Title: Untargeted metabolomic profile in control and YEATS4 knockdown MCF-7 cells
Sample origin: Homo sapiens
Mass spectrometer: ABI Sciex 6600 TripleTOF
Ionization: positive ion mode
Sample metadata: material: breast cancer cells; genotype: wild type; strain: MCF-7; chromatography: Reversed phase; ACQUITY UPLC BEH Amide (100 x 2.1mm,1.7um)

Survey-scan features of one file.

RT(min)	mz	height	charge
8.18	685.556	5.2e3	-
8.18	823.968	4.8e3	-
8.18	822.064	4.3e3	-
8.18	130.101	3.5e3	-
8.18	706.545	3.4e3	-
8.18	822.265	2.9e3	-
8.18	1027.082	2.8e3	-
8.18	823.295	2.6e3	1
8.18	988.756	2.6e3	-
8.18	744.766	2.0e3	-
8.18	821.664	1.8e3	1
8.18	426.064	1.7e3	-
8.18	204.161	1.5e3	-
8.19	831.623	7.3e3	3
8.19	621.094	6.7e3	-
8.19	706.402	5.5e3	-
8.19	997.943	4.9e3	-
8.19	998.348	4.4e3	-
8.19	988.357	4.3e3	-
8.19	987.957	4.0e3	1
8.19	988.153	3.9e3	-
8.19	821.867	3.7e3	-
8.19	621.973	3.6e3	-
8.19	822.463	3.0e3	-
8.19	988.558	2.9e3	-
8.19	998.548	2.8e3	-
8.19	684.888	2.8e3	-
8.19	1027.329	2.7e3	2
8.19	834.453	2.6e3	1
8.19	1109.137	2.4e3	1
8.19	857.458	2.2e3	-
8.19	844.786	2.1e3	-
8.19	715.389	2.0e3	-
8.19	705.826	2.0e3	-
8.19	834.785	1.8e3	2
8.19	735.390	1.7e3	-
8.19	854.622	1.7e3	-
8.19	426.068	1.4e3	-
8.19	697.533	1.4e3	-
8.20	994.155	1.1e4	-
8.20	993.147	8.6e3	-
8.20	832.126	6.6e3	-
8.20	998.148	6.1e3	-
8.20	621.848	5.5e3	-
8.20	883.122	5.0e3	1
8.20	715.530	3.2e3	-
8.20	831.451	3.1e3	-
8.20	1104.403	3.0e3	-
8.20	883.918	2.9e3	-
8.20	1005.749	2.2e3	-
8.20	1013.346	1.9e3	-
8.20	844.291	1.7e3	3
8.20	1000.940	1.7e3	1
8.20	715.241	1.7e3	-
8.20	721.393	1.6e3	-
8.20	734.960	1.6e3	-
8.20	711.964	1.5e3	-
8.20	697.675	1.4e3	-
8.20	1002.345	1.4e3	-
8.20	1001.334	1.3e3	-
8.20	835.124	1.3e3	3
8.21	831.791	9.8e3	1
8.21	736.268	6.0e3	-
8.21	1054.391	5.7e3	1
8.21	883.521	5.4e3	-
8.21	883.322	5.3e3	-
8.21	1103.901	5.1e3	-
8.21	887.720	5.1e3	-
8.21	1032.407	4.1e3	1
8.21	997.744	4.0e3	1
8.21	883.721	3.5e3	-
8.21	1103.651	3.4e3	2
8.21	887.919	3.4e3	-
8.21	887.517	3.1e3	-
8.21	736.603	3.1e3	-
8.21	1049.437	2.9e3	-
8.21	882.921	2.7e3	-
8.21	832.456	2.7e3	-
8.21	712.109	2.4e3	-
8.21	1109.149	2.2e3	2
8.21	888.118	2.0e3	-
8.21	850.788	1.9e3	-
8.21	1109.395	1.8e3	2
8.21	1103.402	1.6e3	-
8.21	631.372	1.5e3	-
8.21	739.937	1.4e3	3
8.21	1001.542	1.4e3	-
8.21	739.763	1.4e3	3
8.21	1008.402	1.4e3	-
8.22	736.099	6.6e3	3
8.22	189.141	4.9e3	1
8.22	735.936	2.7e3	-
8.22	663.713	2.3e3	-
8.22	712.394	2.2e3	-
8.22	712.252	2.1e3	1
8.22	663.546	2.0e3	3
8.22	997.541	1.9e3	-
8.22	830.623	1.6e3	3
8.22	841.123	1.5e3	-
8.24	358.199	1.1e4	1
8.27	188.145	1.6e3	-
8.28	128.074	3.5e3	-
8.28	279.697	1.9e3	-
8.29	176.128	1.1e4	1
8.29	615.179	1.7e3	-
8.30	116.074	7.2e3	-
8.30	148.120	2.1e3	-
8.30	222.037	1.8e3	-
8.30	129.106	1.8e3	-
8.30	146.986	1.7e3	-
8.30	596.093	1.4e3	-
8.30	274.223	1.3e3	-
8.31	70.067	4.7e3	-
8.31	284.043	2.9e3	-
8.31	1175.418	2.7e3	-
8.31	570.828	2.0e3	2
8.31	74.098	1.6e3	-
8.32	158.097	6.0e3	1
8.32	400.163	5.9e3	-
8.32	570.579	1.7e3	2
8.32	1095.137	1.6e3	-
8.33	250.103	3.6e3	-
8.33	298.108	2.1e3	-
8.33	401.159	1.7e3	-
8.34	364.219	4.4e3	2
8.35	886.374	1.6e3	2
8.41	521.340	2.2e3	2
8.41	487.233	1.7e3	1
8.41	347.896	1.5e3	3
8.43	671.028	1.9e3	3
8.43	425.061	1.4e3	-
8.44	230.644	1.3e3	-
8.48	373.259	2.4e3	1
8.48	403.217	2.2e3	1
8.50	260.207	1.1e4	1
8.50	273.663	1.8e3	2
8.51	72.082	5.6e3	1
8.53	859.603	1.5e3	-
8.54	714.672	5.2e3	-
8.54	714.841	4.6e3	-
8.54	779.555	4.3e3	-
8.54	857.610	3.4e3	-
8.54	779.736	3.2e3	-
8.54	952.450	3.0e3	-
8.54	1071.633	2.5e3	-
8.54	952.563	2.4e3	-
8.54	952.786	2.4e3	-
8.54	659.778	2.3e3	-
8.54	1071.507	2.3e3	-
8.54	716.587	2.1e3	-
8.54	1071.381	1.8e3	2
8.54	781.647	1.7e3	-
8.54	952.899	1.6e3	-
8.54	1074.128	1.6e3	-
8.54	952.338	1.6e3	3
8.54	859.906	1.5e3	-
8.54	1071.259	1.5e3	2
8.54	954.891	1.3e3	3
8.55	779.828	2.6e3	-
8.55	955.005	1.5e3	-
8.55	859.706	1.5e3	-
8.57	179.135	5.2e3	2
8.57	230.195	2.1e3	1
8.60	171.101	1.3e3	-
8.61	485.329	6.7e3	1
8.61	234.653	1.5e3	2
8.65	298.199	1.2e4	1
8.65	343.248	2.9e3	1
8.65	358.199	2.4e3	-
8.68	170.098	1.2e4	-
8.68	185.636	1.7e3	-
8.79	409.228	3.1e3	1
8.88	466.321	1.3e3	-
8.89	233.664	6.3e3	-
8.90	145.012	1.6e3	-
8.91	234.165	1.8e3	2
9.00	83.063	3.9e3	-
9.11	111.078	3.6e3	-
9.17	252.174	4.9e3	2
9.17	503.340	1.8e3	1
9.28	124.090	8.7e3	-
9.31	93.047	2.7e3	-
9.36	118.090	1.1e4	-
9.36	178.065	2.3e3	-
9.37	188.182	1.7e3	-
9.44	71.954	1.6e3	-
9.44	95.063	1.9e3	-
9.47	98.978	8.2e3	-
9.49	301.153	1.7e3	1
9.51	310.213	2.6e3	1
9.51	122.085	1.4e3	-
9.53	208.177	5.8e3	1
9.54	237.205	3.5e3	-
9.54	708.542	2.8e3	1
9.54	663.482	2.6e3	1
9.54	680.512	1.8e3	1
9.54	560.495	1.6e3	1
9.55	169.139	3.9e3	-
9.55	680.507	1.5e3	1
9.55	537.417	1.5e3	1
9.55	532.459	1.4e3	1
9.57	137.111	1.3e3	-
9.58	647.487	1.5e3	1
9.59	353.949	1.7e3	1
9.82	130.054	2.8e3	-
9.96	531.429	1.4e3	-
10.00	228.204	1.6e3	-
10.00	339.359	5.4e3	1
10.21	258.120	1.5e3	-
10.29	239.098	1.7e3	-
10.65	124.090	1.3e3	-
